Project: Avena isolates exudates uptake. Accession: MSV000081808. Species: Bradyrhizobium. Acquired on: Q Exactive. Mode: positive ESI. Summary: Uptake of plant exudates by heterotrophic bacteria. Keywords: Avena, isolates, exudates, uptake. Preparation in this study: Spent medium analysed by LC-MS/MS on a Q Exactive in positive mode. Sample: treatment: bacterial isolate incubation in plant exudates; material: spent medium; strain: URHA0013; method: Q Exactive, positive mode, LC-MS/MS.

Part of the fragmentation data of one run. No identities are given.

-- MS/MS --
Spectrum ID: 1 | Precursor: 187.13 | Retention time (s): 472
83.086:113
88.022:967
104.993:146
144.139:177
187.127:999

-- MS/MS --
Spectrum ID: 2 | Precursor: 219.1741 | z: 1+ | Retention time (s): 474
58.933:16
130.050:25
184.097:23
203.144:36
219.175:999

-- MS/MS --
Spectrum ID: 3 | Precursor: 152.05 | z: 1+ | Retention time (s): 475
58.066:155
59.074:227
152.048:999

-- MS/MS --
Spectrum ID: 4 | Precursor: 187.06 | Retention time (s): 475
83.086:36
88.022:254
104.993:28
144.139:30
187.058:999

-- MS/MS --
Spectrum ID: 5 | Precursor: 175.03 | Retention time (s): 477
98.985:132
128.101:128
128.110:43
129.022:109
129.105:999
157.017:275
175.028:500

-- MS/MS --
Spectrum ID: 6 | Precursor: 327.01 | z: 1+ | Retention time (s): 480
98.985:999
174.993:406
251.001:159

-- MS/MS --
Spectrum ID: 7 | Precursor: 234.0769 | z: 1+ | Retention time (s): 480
69.987:42
112.074:357
144.994:999
173.837:48
234.078:586

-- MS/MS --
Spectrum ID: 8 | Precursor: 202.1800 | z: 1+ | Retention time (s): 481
62.061:66
102.092:190
157.049:13
183.060:30
184.063:12
198.774:8
202.181:999

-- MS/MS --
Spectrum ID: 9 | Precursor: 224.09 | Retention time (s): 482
65.028:13
107.050:73
120.045:63
138.055:32
149.025:15
160.988:14
161.060:252
164.071:19
165.055:30
206.082:258
207.084:15
224.092:999

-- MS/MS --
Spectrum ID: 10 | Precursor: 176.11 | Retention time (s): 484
129.105:999
149.024:64
157.018:51
159.014:46

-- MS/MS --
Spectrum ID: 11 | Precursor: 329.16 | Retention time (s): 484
98.985:635
170.918:31
174.993:263
176.990:121
179.818:28
252.998:53
329.158:999

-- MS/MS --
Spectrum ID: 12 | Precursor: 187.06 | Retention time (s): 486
83.086:117
88.022:999
104.993:132
130.938:41
187.058:681

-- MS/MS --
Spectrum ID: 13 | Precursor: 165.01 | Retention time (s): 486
62.983:330
119.020:288
124.025:51
137.030:41
142.035:999
160.046:165

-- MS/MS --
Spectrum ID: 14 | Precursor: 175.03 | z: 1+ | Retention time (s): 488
98.985:120
128.102:82
129.022:195
129.105:622
157.017:665
175.027:999

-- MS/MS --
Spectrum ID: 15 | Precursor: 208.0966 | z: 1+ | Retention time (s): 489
56.051:264
60.045:74
72.045:144
74.061:332
107.050:523
145.065:70
147.045:280
160.076:85
161.060:84
162.092:75
167.965:117
190.086:113
191.071:78
208.098:999

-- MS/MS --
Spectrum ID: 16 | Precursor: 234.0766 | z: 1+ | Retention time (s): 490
112.074:412
144.994:999
234.078:657

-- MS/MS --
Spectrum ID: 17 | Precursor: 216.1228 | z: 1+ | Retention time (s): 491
74.097:39
81.071:227
89.060:40
98.097:431
111.045:30
155.071:127
160.060:49
173.081:102
216.124:999

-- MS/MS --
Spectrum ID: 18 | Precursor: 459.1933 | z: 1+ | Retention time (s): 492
60.045:392
86.042:44
90.056:48
140.052:51
190.087:36
204.084:42
208.097:152
234.094:330
252.103:40
264.105:52
293.131:158
370.148:42
400.160:219
459.195:999

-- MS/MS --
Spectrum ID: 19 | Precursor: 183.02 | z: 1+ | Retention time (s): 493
63.027:403
85.029:115
121.006:999
122.009:42

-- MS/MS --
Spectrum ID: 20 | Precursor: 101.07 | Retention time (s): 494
55.055:443
59.061:508
74.097:46
83.086:999
84.090:147

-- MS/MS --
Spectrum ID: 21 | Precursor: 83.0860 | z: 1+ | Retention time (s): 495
53.003:56
55.055:999
83.086:171

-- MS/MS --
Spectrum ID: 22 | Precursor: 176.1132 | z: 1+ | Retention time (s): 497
98.985:85
129.105:999
149.024:180
157.017:101
176.114:69

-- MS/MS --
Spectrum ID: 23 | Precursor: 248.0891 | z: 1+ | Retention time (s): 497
57.070:23
81.926:27
160.020:26
183.151:28
241.739:26
248.090:999

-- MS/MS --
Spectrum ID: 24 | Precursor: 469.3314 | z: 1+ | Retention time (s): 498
145.101:48
159.117:38
161.133:35
175.149:48
187.149:59
203.144:42
205.159:181
223.170:122
231.138:68
289.148:35
427.286:38
433.309:48
451.323:217
469.332:999

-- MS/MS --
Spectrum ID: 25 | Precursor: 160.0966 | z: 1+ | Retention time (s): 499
70.066:236
114.056:32
114.092:484
118.968:49
127.062:21
142.087:81
160.097:999

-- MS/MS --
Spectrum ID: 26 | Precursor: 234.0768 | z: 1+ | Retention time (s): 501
88.023:40
112.074:448
144.994:999
174.217:46
234.077:580

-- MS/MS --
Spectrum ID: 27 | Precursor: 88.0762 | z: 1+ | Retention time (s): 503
70.066:286
72.045:38
72.082:185
88.077:999

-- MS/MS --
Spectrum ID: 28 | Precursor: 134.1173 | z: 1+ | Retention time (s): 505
60.082:31
72.045:236
73.066:29
98.097:115
116.108:27
134.118:999

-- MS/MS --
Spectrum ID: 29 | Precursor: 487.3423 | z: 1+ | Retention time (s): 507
119.087:33
175.149:39
187.149:73
205.160:106
223.170:73
227.145:67
245.155:71
249.186:38
307.228:34
315.233:38
433.311:32
451.321:87
469.332:184
487.343:999

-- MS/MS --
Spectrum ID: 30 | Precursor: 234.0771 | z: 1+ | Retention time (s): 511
112.074:327
144.993:999
234.077:547

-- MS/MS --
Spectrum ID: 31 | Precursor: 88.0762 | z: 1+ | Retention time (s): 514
70.066:313
72.045:39
72.082:237
88.077:999

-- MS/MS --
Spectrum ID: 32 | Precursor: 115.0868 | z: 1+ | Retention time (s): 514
69.071:12
70.066:88
71.050:11
79.055:12
88.077:47
96.081:11
97.077:126
98.061:163
115.087:999

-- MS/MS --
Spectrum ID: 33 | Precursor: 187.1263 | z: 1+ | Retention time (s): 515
83.086:151
88.022:999
104.993:443
130.939:43
143.008:49
187.127:791

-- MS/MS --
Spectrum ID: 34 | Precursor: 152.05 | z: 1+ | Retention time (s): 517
58.066:152
59.074:156
89.060:34
134.061:52
152.048:999

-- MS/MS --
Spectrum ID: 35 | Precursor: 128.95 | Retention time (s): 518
55.055:524
59.939:406
61.958:342
62.983:999
88.077:491
127.008:411

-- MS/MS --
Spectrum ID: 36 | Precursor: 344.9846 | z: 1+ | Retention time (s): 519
104.993:926
184.061:186
243.951:41
262.982:999
263.988:45
313.148:41
344.985:126

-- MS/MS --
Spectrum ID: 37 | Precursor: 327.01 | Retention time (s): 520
98.985:999
174.993:441
251.001:131

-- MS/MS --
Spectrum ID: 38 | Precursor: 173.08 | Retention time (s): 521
65.883:26
70.066:54
71.894:32
89.072:76
112.087:46
128.108:37
156.066:40
173.079:999

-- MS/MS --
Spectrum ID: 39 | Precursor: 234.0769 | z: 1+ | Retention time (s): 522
112.074:411
144.994:999
234.077:586

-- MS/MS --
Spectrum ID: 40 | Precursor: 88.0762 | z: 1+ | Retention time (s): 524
70.066:305
72.045:35
72.082:263
88.076:999

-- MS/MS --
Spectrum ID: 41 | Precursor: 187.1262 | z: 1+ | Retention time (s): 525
83.087:187
88.022:999
104.993:382
187.127:837

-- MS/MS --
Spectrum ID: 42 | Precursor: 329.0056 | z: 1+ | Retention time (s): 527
98.985:999
104.993:303
165.014:52
174.993:320
176.990:75
247.004:204

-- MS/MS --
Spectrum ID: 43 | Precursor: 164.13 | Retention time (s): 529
62.983:90
78.953:48
88.107:339
101.009:42
119.019:321
119.979:89
120.102:92
124.025:72
137.029:89
142.035:999
148.127:292
160.046:169
164.129:974

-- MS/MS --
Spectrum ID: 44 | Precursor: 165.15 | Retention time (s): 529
62.983:89
88.107:586
101.009:61
119.020:382
120.102:43
121.976:40
124.025:75
137.030:100
142.035:999
143.037:146
148.127:494
160.046:168

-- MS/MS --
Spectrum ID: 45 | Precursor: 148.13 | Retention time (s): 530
65.040:120
88.107:999
121.029:716
148.127:565

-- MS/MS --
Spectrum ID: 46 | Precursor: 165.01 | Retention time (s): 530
62.983:71
88.107:658
101.009:46
102.092:49
119.019:309
120.102:60
124.025:74
137.030:89
142.035:999
143.037:91
148.127:526
160.046:167
165.014:154

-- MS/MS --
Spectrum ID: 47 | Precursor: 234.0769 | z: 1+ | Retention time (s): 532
112.074:393
144.994:999
234.077:644

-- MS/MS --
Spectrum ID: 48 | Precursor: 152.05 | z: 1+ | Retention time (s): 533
58.066:141
59.074:216
91.051:21
135.056:31
135.173:23
152.048:999

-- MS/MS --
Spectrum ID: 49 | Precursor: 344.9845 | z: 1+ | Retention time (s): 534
104.993:742
262.982:999
344.985:137

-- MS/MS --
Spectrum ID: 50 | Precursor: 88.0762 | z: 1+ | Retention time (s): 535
70.066:294
72.045:43
72.082:256
88.076:999

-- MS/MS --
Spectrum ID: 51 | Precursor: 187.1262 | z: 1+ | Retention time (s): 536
83.086:156
88.022:999
104.993:362
105.049:77
187.126:795

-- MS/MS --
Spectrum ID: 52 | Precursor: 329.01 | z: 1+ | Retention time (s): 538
98.985:999
104.993:198
174.993:284
176.990:107
247.005:137
252.997:50

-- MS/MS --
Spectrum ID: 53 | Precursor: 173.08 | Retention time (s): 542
89.072:59
149.973:38
154.087:37
173.079:999

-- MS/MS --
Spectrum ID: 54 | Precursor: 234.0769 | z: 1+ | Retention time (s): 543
112.074:255
144.993:999
163.005:43
234.077:584

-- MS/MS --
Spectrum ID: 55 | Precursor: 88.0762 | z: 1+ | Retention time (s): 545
70.066:281
72.045:34
72.082:299
88.076:999

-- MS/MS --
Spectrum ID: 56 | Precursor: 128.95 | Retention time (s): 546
55.055:71
62.983:210
82.066:75
83.050:63
112.016:54
128.954:999

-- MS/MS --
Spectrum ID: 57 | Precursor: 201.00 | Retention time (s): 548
74.098:54
114.056:55
118.968:159
133.991:163
159.970:330
176.989:42
177.981:999

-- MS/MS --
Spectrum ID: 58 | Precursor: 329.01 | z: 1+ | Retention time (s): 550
98.985:999
104.993:204
174.992:288
176.990:125
247.005:118
252.998:64

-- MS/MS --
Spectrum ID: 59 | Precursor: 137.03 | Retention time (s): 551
55.019:999
65.007:638
73.029:996
79.944:61
119.017:517
120.045:548

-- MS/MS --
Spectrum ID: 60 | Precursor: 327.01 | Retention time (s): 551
98.985:999
110.112:43
128.954:44
174.993:507
251.001:203
279.863:44

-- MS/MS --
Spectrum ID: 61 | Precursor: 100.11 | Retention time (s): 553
55.055:331
56.966:451
59.061:999
71.953:265
83.086:727
100.113:281

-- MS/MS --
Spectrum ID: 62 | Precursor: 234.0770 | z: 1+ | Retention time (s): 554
112.074:296
144.993:999
234.077:547

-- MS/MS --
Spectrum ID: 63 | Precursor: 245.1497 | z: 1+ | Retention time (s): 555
70.066:296
113.060:485
115.087:404
116.071:999
133.097:684
245.151:231

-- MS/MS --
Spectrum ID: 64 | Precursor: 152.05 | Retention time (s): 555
58.066:175
59.074:196
69.973:21
134.061:45
152.048:999

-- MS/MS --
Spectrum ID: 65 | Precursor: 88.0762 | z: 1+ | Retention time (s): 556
70.066:309
72.045:46
72.082:348
88.077:999

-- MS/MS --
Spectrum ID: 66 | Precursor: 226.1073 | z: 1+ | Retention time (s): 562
60.045:999
90.056:113
226.108:148

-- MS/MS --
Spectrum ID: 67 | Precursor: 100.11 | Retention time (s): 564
55.055:312
56.966:265
59.061:999
71.953:199
83.086:772
100.113:252

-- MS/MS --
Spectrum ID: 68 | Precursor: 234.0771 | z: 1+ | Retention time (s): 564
112.074:323
144.993:999
234.078:647

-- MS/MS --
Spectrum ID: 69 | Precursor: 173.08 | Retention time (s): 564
72.045:58
89.072:156
111.044:46
121.031:31
173.079:999

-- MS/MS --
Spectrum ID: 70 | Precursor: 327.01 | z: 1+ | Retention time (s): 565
98.985:999
166.073:227
174.993:401
251.001:162

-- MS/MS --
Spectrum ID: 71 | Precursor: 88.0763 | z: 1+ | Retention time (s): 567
70.066:302
72.045:43
72.082:288
88.077:999

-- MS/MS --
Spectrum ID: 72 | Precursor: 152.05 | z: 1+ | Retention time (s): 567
58.066:162
59.074:224
134.061:24
152.048:999

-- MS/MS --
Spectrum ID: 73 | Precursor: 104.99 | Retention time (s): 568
70.066:750
88.077:999
94.055:64

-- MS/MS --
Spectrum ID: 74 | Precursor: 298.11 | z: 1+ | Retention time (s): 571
130.939:48
136.062:999
167.054:45
187.002:179
239.087:92
274.976:92

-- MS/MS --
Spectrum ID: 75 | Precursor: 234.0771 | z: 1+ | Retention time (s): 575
112.074:371
144.993:999
234.077:537

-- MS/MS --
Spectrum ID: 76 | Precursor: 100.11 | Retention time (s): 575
55.055:235
56.966:220
59.061:999
71.953:92
83.086:664
100.113:195

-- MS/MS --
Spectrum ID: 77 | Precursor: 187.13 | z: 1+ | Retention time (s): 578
83.087:190
88.022:977
104.993:187
142.069:47
187.127:999

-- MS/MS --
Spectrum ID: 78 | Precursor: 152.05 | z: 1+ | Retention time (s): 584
55.927:14
58.066:167
59.074:245
81.896:18
86.929:19
93.070:23
133.838:20
134.060:33
139.932:21
152.048:999

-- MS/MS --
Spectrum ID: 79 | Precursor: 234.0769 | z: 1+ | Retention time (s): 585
112.074:348
144.993:999
234.078:728

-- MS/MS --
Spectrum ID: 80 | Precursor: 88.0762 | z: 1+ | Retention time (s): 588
70.066:329
72.045:40
72.082:311
88.077:999

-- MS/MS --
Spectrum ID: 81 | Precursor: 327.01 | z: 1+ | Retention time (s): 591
98.985:999
174.993:538
251.000:161

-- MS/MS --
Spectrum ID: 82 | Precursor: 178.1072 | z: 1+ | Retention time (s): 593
88.022:167
88.077:54
114.092:73
132.102:790
149.024:49
160.098:59
178.108:999

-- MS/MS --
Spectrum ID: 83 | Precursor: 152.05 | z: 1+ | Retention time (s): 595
58.066:168
59.074:198
110.921:15
134.060:25
135.045:70
152.048:999

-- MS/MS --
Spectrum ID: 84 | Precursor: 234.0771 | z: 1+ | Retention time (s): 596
112.074:354
144.993:999
234.077:646

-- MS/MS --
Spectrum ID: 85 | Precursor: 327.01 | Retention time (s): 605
98.985:999
103.040:720
103.076:43
147.065:69
163.096:55
174.993:579
191.092:128
235.119:58
251.000:159
265.129:543
311.135:322

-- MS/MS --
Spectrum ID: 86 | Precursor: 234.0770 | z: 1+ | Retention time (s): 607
112.074:363
144.993:999
234.078:697

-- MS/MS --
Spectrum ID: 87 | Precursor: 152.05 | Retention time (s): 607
52.080:15
58.066:140
59.074:181
152.048:999

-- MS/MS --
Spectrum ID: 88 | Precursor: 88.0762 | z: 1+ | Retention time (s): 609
70.066:328
72.045:43
72.082:294
88.077:999

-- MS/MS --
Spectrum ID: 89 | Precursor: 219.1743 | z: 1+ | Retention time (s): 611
99.850:16
130.050:32
174.113:40
202.107:25
202.764:19
203.145:21
205.160:26
219.175:999

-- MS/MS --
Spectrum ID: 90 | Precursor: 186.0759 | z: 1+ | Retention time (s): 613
87.045:42
88.022:157
100.076:52
112.077:68
114.056:85
128.071:252
130.087:81
140.071:373
143.046:147
145.061:45
158.082:999
159.085:45
186.077:824

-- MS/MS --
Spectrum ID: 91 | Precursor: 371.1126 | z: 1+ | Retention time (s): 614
95.050:59
292.074:44
293.082:176
303.066:150
307.096:108
309.114:40
311.089:100
321.077:417
322.081:42
325.107:107
335.092:175
339.087:63
353.102:258
371.113:999
